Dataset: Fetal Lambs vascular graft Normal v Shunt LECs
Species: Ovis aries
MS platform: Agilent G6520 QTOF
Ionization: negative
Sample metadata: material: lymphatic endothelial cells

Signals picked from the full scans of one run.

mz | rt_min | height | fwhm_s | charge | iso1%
415.869 | 26.23 | 1.1e3 | 10 | - | -
305.215 | 26.23 | 8.4e2 | 13 | - | -
138.941 | 26.26 | 9.3e2 | 10 | - | -
256.896 | 26.28 | 1.1e3 | 17 | - | -
596.800 | 26.28 | 8.4e2 | 25 | - | -
371.869 | 26.29 | 9.0e2 | 40 | - | -
199.168 | 26.29 | 8.9e2 | 43 | - | -
460.902 | 26.31 | 1.1e3 | 32 | - | -
163.001 | 26.31 | 9.3e2 | 13 | - | -
399.862 | 26.33 | 9.7e2 | 47 | - | -
199.000 | 26.34 | 1.6e3 | 35 | - | -
455.834 | 26.36 | 1.4e3 | 75 | - | -
280.941 | 26.36 | 1.2e3 | 47 | - | -
477.835 | 26.36 | 9.9e2 | 16 | - | -
445.258 | 26.36 | 8.8e2 | 13 | - | -
198.956 | 26.36 | 8.2e2 | 7 | - | -
594.776 | 26.38 | 1.5e3 | 100 | - | -
196.887 | 26.38 | 1.2e3 | 7 | - | -
432.920 | 26.38 | 1.1e3 | 13 | - | -
436.861 | 26.39 | 1.8e3 | 81 | - | -
354.854 | 26.39 | 1.4e3 | 54 | - | -
253.026 | 26.39 | 1.2e3 | 36 | - | -
233.042 | 26.39 | 1.2e3 | 39 | - | -
318.900 | 26.39 | 1.1e3 | 5 | - | -
214.914 | 26.39 | 1.1e3 | 15 | - | -
560.802 | 26.41 | 8.4e2 | 25 | 1 | 58
552.817 | 26.43 | 1.8e3 | 247 | 1 | 48
416.873 | 26.44 | 1.2e3 | 46 | - | -
252.905 | 26.44 | 1.1e3 | 12 | - | -
442.863 | 26.48 | 9.9e2 | 23 | - | -
209.005 | 26.48 | 9.0e2 | 20 | - | -
415.869 | 26.49 | 1.3e3 | 30 | - | -
259.923 | 26.49 | 9.8e2 | 40 | - | -
520.845 | 26.49 | 9.6e2 | 10 | - | -
500.844 | 26.51 | 1.7e3 | 84 | - | -
177.041 | 26.51 | 8.3e2 | 8 | - | -
536.806 | 26.54 | 1.8e3 | 40 | 1 | 47
413.854 | 26.54 | 1.2e3 | 18 | - | -
251.016 | 26.54 | 1.1e3 | 7 | - | -
612.784 | 26.54 | 9.8e2 | 100 | - | -
256.237 | 26.54 | 9.0e2 | 8 | - | -
214.916 | 26.56 | 1.1e3 | 8 | - | -
260.918 | 26.56 | 1.0e3 | 49 | - | -
276.947 | 26.58 | 1.5e3 | 13 | - | -
519.848 | 26.58 | 1.2e3 | 23 | - | -
520.853 | 26.58 | 9.3e2 | 6 | - | -
657.789 | 26.58 | 8.5e2 | 29 | 1 | 54
305.215 | 26.58 | 8.3e2 | 31 | - | -
458.830 | 26.59 | 1.6e3 | 51 | - | -
580.813 | 26.59 | 1.1e3 | 62 | 1 | 38
682.788 | 26.59 | 1.0e3 | 58 | 1 | 53
499.848 | 26.59 | 9.4e2 | 54 | - | -
517.850 | 26.61 | 1.5e3 | 28 | - | -
201.025 | 26.61 | 1.3e3 | 19 | - | -
432.916 | 26.61 | 1.2e3 | 18 | - | -
441.237 | 26.61 | 9.3e2 | 7 | - | -
866.004 | 26.61 | 9.0e2 | 56 | 1 | 62
760.763 | 26.61 | 8.4e2 | 20 | - | -
276.950 | 26.63 | 1.4e3 | 22 | - | -
205.014 | 26.64 | 1.0e3 | 20 | - | -
371.865 | 26.64 | 9.9e2 | 8 | - | -
253.024 | 26.66 | 1.3e3 | 46 | - | -
214.915 | 26.66 | 1.3e3 | 37 | - | -
439.871 | 26.66 | 1.3e3 | 150 | - | -
233.045 | 26.66 | 1.2e3 | 13 | - | -
399.865 | 26.66 | 8.7e2 | 23 | - | -
441.868 | 26.68 | 1.1e3 | 48 | - | -
319.228 | 26.68 | 8.5e2 | 27 | - | -
259.919 | 26.69 | 1.2e3 | 8 | - | -
201.027 | 26.69 | 1.1e3 | 4 | - | -
177.036 | 26.69 | 8.7e2 | 12 | - | -
498.875 | 26.69 | 8.5e2 | 21 | - | -
285.049 | 26.71 | 1.2e3 | 13 | - | -
490.800 | 26.71 | 1.2e3 | 31 | - | -
256.896 | 26.71 | 1.2e3 | 46 | - | -
353.857 | 26.71 | 1.1e3 | 47 | - | -
137.937 | 26.73 | 1.2e3 | 58 | - | -
445.255 | 26.73 | 9.9e2 | 8 | - | -
155.060 | 26.73 | 8.6e2 | 79 | - | -
257.923 | 26.74 | 1.5e3 | 14 | - | -
138.937 | 26.74 | 1.2e3 | 200 | - | -
265.151 | 26.74 | 9.3e2 | 6 | - | -
208.935 | 26.74 | 8.3e2 | 7 | - | -
192.886 | 26.76 | 1.6e3 | 19 | - | -
210.922 | 26.76 | 1.1e3 | 24 | - | -
396.218 | 26.76 | 1.0e3 | 130 | - | -
168.963 | 26.78 | 1.4e3 | 44 | - | -
311.899 | 26.79 | 1.2e3 | 17 | - | -
312.901 | 26.79 | 1.1e3 | 31 | - | -
371.868 | 26.79 | 1.1e3 | 8 | - | -
158.920 | 26.79 | 8.8e2 | 33 | - | -
315.252 | 26.79 | 8.5e2 | 13 | - | -
430.834 | 26.81 | 1.6e3 | 40 | 1 | 38
312.984 | 26.81 | 9.2e2 | 45 | - | -
1062.017 | 26.81 | 9.1e2 | 67 | - | -
410.855 | 26.83 | 1.5e3 | 56 | - | -
417.263 | 26.83 | 9.9e2 | 34 | - | -
227.203 | 26.83 | 9.1e2 | 13 | - | -
449.288 | 26.84 | 1.5e3 | 36 | - | -
171.135 | 26.84 | 1.2e3 | 20 | - | -
275.217 | 26.84 | 1.2e3 | 22 | - | -
291.200 | 26.84 | 1.1e3 | 80 | - | -
372.869 | 26.84 | 1.0e3 | 47 | - | -
264.031 | 26.86 | 1.1e3 | 14 | - | -
193.023 | 26.88 | 1.5e3 | 7 | - | -
435.282 | 26.88 | 1.0e3 | 16 | - | -
201.024 | 26.88 | 1.0e3 | 11 | - | -
311.166 | 26.88 | 1.0e3 | 6 | - | -
444.972 | 26.89 | 1.7e3 | 6 | - | -
394.969 | 26.89 | 1.1e3 | 13 | - | -
312.988 | 26.89 | 9.9e2 | 8 | - | -
342.962 | 26.89 | 8.6e2 | 22 | - | -
390.252 | 26.91 | 1.5e3 | 36 | - | -
494.957 | 26.91 | 1.4e3 | 9 | - | -
208.933 | 26.91 | 1.0e3 | 10 | - | -
609.350 | 26.91 | 1.0e3 | 11 | - | -
581.368 | 26.93 | 1.6e3 | 45 | - | -
174.058 | 26.93 | 1.3e3 | 48 | - | -
544.963 | 26.93 | 1.0e3 | 10 | - | -
161.002 | 26.93 | 8.4e2 | 12 | - | -
276.946 | 26.94 | 1.6e3 | 94 | - | -
236.180 | 26.94 | 1.2e3 | 9 | - | -
594.959 | 26.94 | 9.4e2 | 8 | - | -
358.877 | 26.94 | 8.3e2 | 18 | - | -
282.252 | 26.96 | 1.5e3 | 43 | - | -
607.383 | 26.96 | 1.1e3 | 46 | 1 | 44
435.287 | 26.96 | 1.0e3 | 11 | - | -
644.961 | 26.96 | 9.8e2 | 9 | - | -
517.089 | 26.98 | 1.7e3 | 10 | 1 | 42
410.859 | 26.98 | 1.3e3 | 11 | - | -
447.273 | 26.98 | 1.3e3 | 38 | - | -
249.973 | 26.99 | 1.5e3 | 22 | - | -
250.016 | 26.99 | 1.1e3 | 10 | - | -
297.153 | 27.01 | 1.5e3 | 10 | - | -
461.293 | 27.01 | 1.2e3 | 21 | - | -
485.136 | 27.03 | 1.5e3 | 15 | - | -
264.036 | 27.03 | 1.2e3 | 10 | - | -
459.304 | 27.04 | 1.1e3 | 31 | - | -
380.973 | 27.04 | 1.0e3 | 5 | - | -
591.336 | 27.04 | 9.8e2 | 40 | - | -
241.217 | 27.06 | 1.2e3 | 81 | - | -
293.184 | 27.08 | 1.8e3 | 11 | - | -
280.235 | 27.08 | 1.2e3 | 54 | - | -
416.269 | 27.08 | 1.2e3 | 15 | - | -
330.987 | 27.08 | 9.6e2 | 6 | - | -
208.070 | 27.09 | 1.3e3 | 45 | - | -
208.932 | 27.11 | 1.3e3 | 8 | - | -
305.218 | 27.11 | 1.0e3 | 29 | - | -
285.049 | 27.11 | 1.0e3 | 17 | - | -
250.016 | 27.13 | 9.3e2 | 22 | - | -
445.183 | 27.13 | 9.1e2 | 5 | - | -
233.046 | 27.14 | 1.2e3 | 29 | - | -
225.509 | 27.14 | 8.7e2 | 10 | - | -
476.847 | 27.16 | 1.1e3 | 8 | - | -
141.014 | 27.18 | 1.1e3 | 9 | - | -
330.980 | 27.18 | 9.4e2 | 16 | - | -
380.969 | 27.18 | 9.1e2 | 17 | - | -
285.097 | 27.18 | 8.4e2 | 12 | - | -
252.903 | 27.19 | 1.1e3 | 55 | - | -
161.003 | 27.19 | 9.4e2 | 22 | - | -
257.922 | 27.19 | 8.4e2 | 9 | - | -
196.889 | 27.21 | 1.1e3 | 9 | - | -
410.855 | 27.23 | 1.4e3 | 21 | - | -
304.988 | 27.23 | 9.4e2 | 38 | - | -
337.895 | 27.24 | 1.6e3 | 18 | - | -
364.889 | 27.24 | 9.5e2 | 11 | - | -
272.882 | 27.24 | 8.6e2 | 37 | - | -
434.879 | 27.26 | 8.8e2 | 22 | - | -
335.903 | 27.28 | 1.2e3 | 11 | - | -
115.077 | 27.28 | 1.1e3 | 42 | - | -
129.093 | 27.28 | 9.0e2 | 15 | - | -
293.890 | 27.29 | 1.5e3 | 29 | - | -
291.196 | 27.29 | 1.1e3 | 10 | - | -
517.088 | 27.29 | 1.0e3 | 11 | - | -
195.028 | 27.29 | 8.2e2 | 14 | - | -
208.934 | 27.33 | 1.7e3 | 107 | - | -
440.859 | 27.34 | 1.2e3 | 54 | - | -
445.184 | 27.34 | 8.8e2 | 6 | - | -
171.138 | 27.36 | 1.8e3 | 51 | - | -
475.842 | 27.36 | 1.6e3 | 32 | - | -
177.037 | 27.36 | 1.0e3 | 9 | - | -
459.293 | 27.36 | 9.3e2 | 19 | - | -
280.981 | 27.36 | 9.2e2 | 7 | - | -
353.857 | 27.36 | 8.3e2 | 19 | - | -
325.186 | 27.38 | 1.6e3 | 10 | - | -
438.861 | 27.38 | 1.2e3 | 19 | - | -
253.024 | 27.38 | 1.1e3 | 15 | - | -
354.850 | 27.41 | 1.0e3 | 66 | - | -
434.964 | 27.41 | 8.8e2 | 15 | - | -
192.883 | 27.43 | 1.4e3 | 11 | - | -
210.927 | 27.43 | 9.9e2 | 32 | - | -
581.364 | 27.43 | 8.4e2 | 10 | - | -
338.895 | 27.44 | 1.3e3 | 28 | - | -
225.008 | 27.44 | 8.5e2 | 6 | - | -
494.943 | 27.44 | 8.2e2 | 13 | - | -
482.943 | 27.48 | 8.7e2 | 12 | - | -
254.900 | 27.51 | 1.4e3 | 6 | - | -
436.858 | 27.51 | 1.1e3 | 5 | - | -
297.151 | 27.51 | 9.8e2 | 15 | - | -
416.268 | 27.51 | 9.4e2 | 50 | - | -
